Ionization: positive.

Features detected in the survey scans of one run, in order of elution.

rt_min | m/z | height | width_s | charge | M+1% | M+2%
3.42 | 545.297 | 6.3e3 | 3 | - | - | -
3.42 | 654.542 | 5.3e3 | 3 | - | - | -
3.42 | 653.945 | 4.8e3 | 2 | - | - | -
3.42 | 609.134 | 4.7e3 | 2 | - | - | -
3.42 | 761.164 | 4.2e3 | 2 | 2 | 58 | -
3.42 | 662.334 | 3.0e3 | 1 | - | - | -
3.43 | 203.063 | 1.7e4 | 3 | 1 | 11 | -
3.43 | 545.288 | 5.7e3 | 2 | 3 | 66 | -
3.43 | 202.013 | 4.5e3 | 74 | - | - | -
3.43 | 620.122 | 4.4e3 | 3 | - | - | -
3.43 | 609.331 | 3.2e3 | 3 | - | - | -
3.43 | 620.323 | 3.2e3 | 2 | - | - | -
3.44 | 282.903 | 3.6e3 | 4 | - | - | -
3.44 | 255.010 | 3.7e3 | 23 | - | - | -
3.45 | 988.031 | 3.4e3 | 2 | 2 | 99 | -
3.46 | 255.945 | 1.4e4 | 5 | - | - | -
3.46 | 199.187 | 5.3e3 | 76 | - | - | -
3.47 | 563.320 | 9.0e3 | 2 | - | - | -
3.47 | 279.096 | 7.1e3 | 2 | - | - | -
3.47 | 703.647 | 5.7e3 | 1 | 2 | 48 | -
3.47 | 469.264 | 4.8e3 | 3 | 2 | 88 | -
3.47 | 600.312 | 3.2e3 | 3 | - | - | -
3.47 | 123.040 | 1.4e4 | 275 | - | - | -
3.47 | 324.169 | 1.4e4 | 2 | 1 | 20 | -
3.47 | 563.120 | 1.1e4 | 2 | - | - | -
3.47 | 562.916 | 7.8e3 | 2 | - | - | -
3.47 | 563.518 | 5.2e3 | 3 | - | - | -
3.47 | 746.436 | 4.4e3 | 2 | 3 | 157 | -
3.47 | 703.393 | 4.1e3 | 3 | 2 | 120 | -
3.48 | 304.247 | 1.1e4 | 2 | 1 | 19 | -
3.48 | 229.139 | 8.1e3 | 2 | - | - | -
3.48 | 229.142 | 8.7e3 | 2 | 1 | 19 | -
3.48 | 236.999 | 5.9e3 | 12 | - | - | -
3.48 | 255.010 | 3.5e3 | 2 | - | - | -
3.49 | 147.035 | 4.6e3 | 76 | - | - | -
3.49 | 218.974 | 4.3e3 | 2 | - | - | -
3.49 | 278.027 | 3.5e3 | 10 | - | - | -
3.49 | 699.552 | 5.8e3 | 3 | - | - | -
3.50 | 699.753 | 6.6e3 | 2 | - | - | -
3.50 | 699.955 | 5.3e3 | 1 | - | - | -
